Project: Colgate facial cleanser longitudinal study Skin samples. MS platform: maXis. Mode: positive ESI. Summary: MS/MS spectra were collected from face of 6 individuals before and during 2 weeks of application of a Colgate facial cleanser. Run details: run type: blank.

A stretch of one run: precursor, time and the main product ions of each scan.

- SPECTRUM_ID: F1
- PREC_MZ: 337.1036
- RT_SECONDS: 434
Peak m/z|rel. int.
112.9565|76
113.0946|100
227.1772|79
229.2188|48
249.2212|57
277.2095|44
291.2055|97
292.2018|67
320.3005|68
335.2187|54
END

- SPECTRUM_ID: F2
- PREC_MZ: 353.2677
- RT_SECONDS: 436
Peak m/z|rel. int.
99.0608|10
201.0873|5
207.1241|7
307.2643|11
331.3036|23
337.1826|5
348.2886|6
349.3176|7
351.2237|10
353.2697|100
END

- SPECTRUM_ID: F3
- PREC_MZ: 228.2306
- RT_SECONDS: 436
Peak m/z|rel. int.
127.1104|9
210.1986|12
211.0878|4
228.2343|100
END

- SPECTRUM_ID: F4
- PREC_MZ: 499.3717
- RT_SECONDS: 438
Peak m/z|rel. int.
87.0798|6
99.0403|7
198.1963|7
201.1647|6
203.1915|7
209.1244|6
225.1571|6
355.2861|6
497.3656|16
499.3756|100
END

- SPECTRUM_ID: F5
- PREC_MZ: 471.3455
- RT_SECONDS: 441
Peak m/z|rel. int.
95.0465|7
145.1010|9
191.1801|14
201.1629|7
252.1659|7
313.2719|7
329.2563|9
455.3523|8
469.3600|17
471.3393|100
END

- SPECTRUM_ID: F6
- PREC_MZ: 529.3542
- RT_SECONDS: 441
Peak m/z|rel. int.
109.1009|8
123.0412|11
209.1180|8
233.1149|12
238.1186|8
319.2287|17
355.2656|10
526.3672|16
527.3726|14
529.3520|100
END

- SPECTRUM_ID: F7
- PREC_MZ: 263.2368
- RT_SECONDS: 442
Peak m/z|rel. int.
95.0834|9
111.0795|14
123.1127|8
163.1498|10
177.1684|8
181.1927|11
189.1622|8
222.9749|11
245.2240|21
263.2339|100
END

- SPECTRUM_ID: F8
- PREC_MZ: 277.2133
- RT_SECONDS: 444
Peak m/z|rel. int.
233.1403|20
277.2134|100
END

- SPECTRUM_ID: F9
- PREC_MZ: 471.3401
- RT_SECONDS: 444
Peak m/z|rel. int.
97.0623|14
147.1198|16
313.2778|11
319.2205|13
411.3293|19
451.3878|11
455.3371|11
469.3280|30
469.3628|39
471.3403|100
END

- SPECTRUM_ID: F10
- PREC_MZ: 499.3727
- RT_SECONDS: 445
Peak m/z|rel. int.
136.1168|13
191.1098|14
241.1023|15
259.2350|12
311.2607|20
381.2748|12
437.3314|17
497.2728|18
497.3557|100
499.3692|92
END

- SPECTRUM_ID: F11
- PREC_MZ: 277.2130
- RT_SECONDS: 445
Peak m/z|rel. int.
161.1334|19
189.1110|20
257.2445|15
277.2118|100
END

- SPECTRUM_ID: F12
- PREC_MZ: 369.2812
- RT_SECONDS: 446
Peak m/z|rel. int.
81.0677|50
85.0380|43
95.0486|100
111.0463|42
127.0719|40
134.1025|40
251.2124|43
268.2718|39
294.2957|39
350.2892|38
END

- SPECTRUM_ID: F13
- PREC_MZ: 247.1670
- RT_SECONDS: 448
Peak m/z|rel. int.
124.0876|100
206.1321|15
211.1348|15
231.2004|18
247.1631|74
END

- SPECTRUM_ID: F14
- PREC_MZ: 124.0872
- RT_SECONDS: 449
Peak m/z|rel. int.
123.9613|13
124.0876|100
END

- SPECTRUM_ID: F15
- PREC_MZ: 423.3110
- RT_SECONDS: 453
Peak m/z|rel. int.
127.0757|9
167.1401|7
169.0929|7
233.1929|9
237.1594|12
241.2018|7
243.2222|6
275.2018|9
316.3097|8
423.3139|100
END

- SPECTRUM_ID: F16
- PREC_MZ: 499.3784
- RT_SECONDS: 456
Peak m/z|rel. int.
162.1427|21
163.1495|33
189.1622|71
191.1780|100
201.1649|20
207.0989|28
249.1784|41
250.1936|25
439.3492|49
497.3502|61
END

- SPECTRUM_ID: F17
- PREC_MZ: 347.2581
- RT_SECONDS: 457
Peak m/z|rel. int.
104.0674|43
169.0643|30
283.2472|100
307.2662|35
345.2079|72
END

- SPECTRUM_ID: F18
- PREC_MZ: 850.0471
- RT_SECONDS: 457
Peak m/z|rel. int.
151.1144|12
320.9232|11
328.9700|13
418.2497|10
564.9645|14
675.9886|20
807.9976|100
808.9940|21
847.5532|28
850.0461|33
END

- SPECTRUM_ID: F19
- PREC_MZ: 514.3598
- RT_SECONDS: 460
Peak m/z|rel. int.
109.1006|19
123.1174|24
191.1785|37
203.1450|17
239.1777|17
239.2368|100
240.2407|20
257.2463|65
453.3344|30
514.3537|33
END

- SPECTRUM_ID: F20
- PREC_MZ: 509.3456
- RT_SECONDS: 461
Peak m/z|rel. int.
107.0877|6
111.0436|6
165.0899|8
175.1178|5
211.1337|16
299.2652|6
451.3620|7
507.3273|12
507.3619|9
509.3442|100
END

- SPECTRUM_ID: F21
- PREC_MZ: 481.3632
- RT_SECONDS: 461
Peak m/z|rel. int.
157.0849|9
168.1169|10
177.1297|9
195.1315|8
219.0310|9
239.2526|10
313.2852|10
479.3373|12
479.3893|9
481.3617|100
END

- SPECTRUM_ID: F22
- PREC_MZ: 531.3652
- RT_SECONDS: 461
Peak m/z|rel. int.
177.0511|16
223.0609|17
233.1161|62
234.1232|15
251.0662|15
321.2375|36
322.2424|16
381.1876|27
529.3433|28
531.3602|100
END

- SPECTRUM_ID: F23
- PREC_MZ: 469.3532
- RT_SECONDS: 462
Peak m/z|rel. int.
139.0740|7
157.0829|7
187.0910|6
191.1758|7
229.1547|7
259.2047|9
309.2875|8
441.3481|6
467.3338|12
469.3539|100
END

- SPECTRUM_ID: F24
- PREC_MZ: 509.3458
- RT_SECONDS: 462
Peak m/z|rel. int.
121.1044|7
175.1491|12
187.1487|7
229.2033|8
449.3416|9
453.3347|7
493.3616|8
506.3530|10
507.3682|20
509.3489|100
END

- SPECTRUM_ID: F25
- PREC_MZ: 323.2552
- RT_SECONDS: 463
Peak m/z|rel. int.
173.1286|3
175.0830|7
203.1711|10
263.2278|10
270.7224|3
305.2748|10
323.2525|100
END

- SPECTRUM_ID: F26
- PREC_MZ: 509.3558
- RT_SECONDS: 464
Peak m/z|rel. int.
123.0809|53
133.1051|57
161.0928|50
175.1495|46
209.0830|51
211.1336|62
215.1855|47
449.3451|77
450.3514|74
507.3521|100
END

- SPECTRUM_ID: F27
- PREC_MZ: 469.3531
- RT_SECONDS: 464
Peak m/z|rel. int.
88.0488|70
99.0790|76
111.0797|60
135.1197|77
141.0536|60
169.0927|61
207.1333|63
293.2133|100
453.3359|82
467.3455|99
END

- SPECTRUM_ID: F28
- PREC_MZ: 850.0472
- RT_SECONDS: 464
Peak m/z|rel. int.
271.9408|10
449.3293|10
543.9629|12
675.9805|11
808.0152|100
809.0060|29
847.5369|15
847.5724|13
848.5338|8
850.0446|44
END

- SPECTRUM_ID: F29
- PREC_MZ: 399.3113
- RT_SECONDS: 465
Peak m/z|rel. int.
97.0638|23
109.1019|19
123.1188|17
125.0605|76
143.0688|100
161.0813|22
239.2367|99
381.3008|55
382.3067|21
399.3170|78
END

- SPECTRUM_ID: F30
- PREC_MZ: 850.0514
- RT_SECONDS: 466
Peak m/z|rel. int.
449.3256|52
451.3404|13
563.9698|16
583.9793|11
675.9786|16
808.0037|100
809.0012|22
847.5141|19
848.5136|12
850.0439|34
END
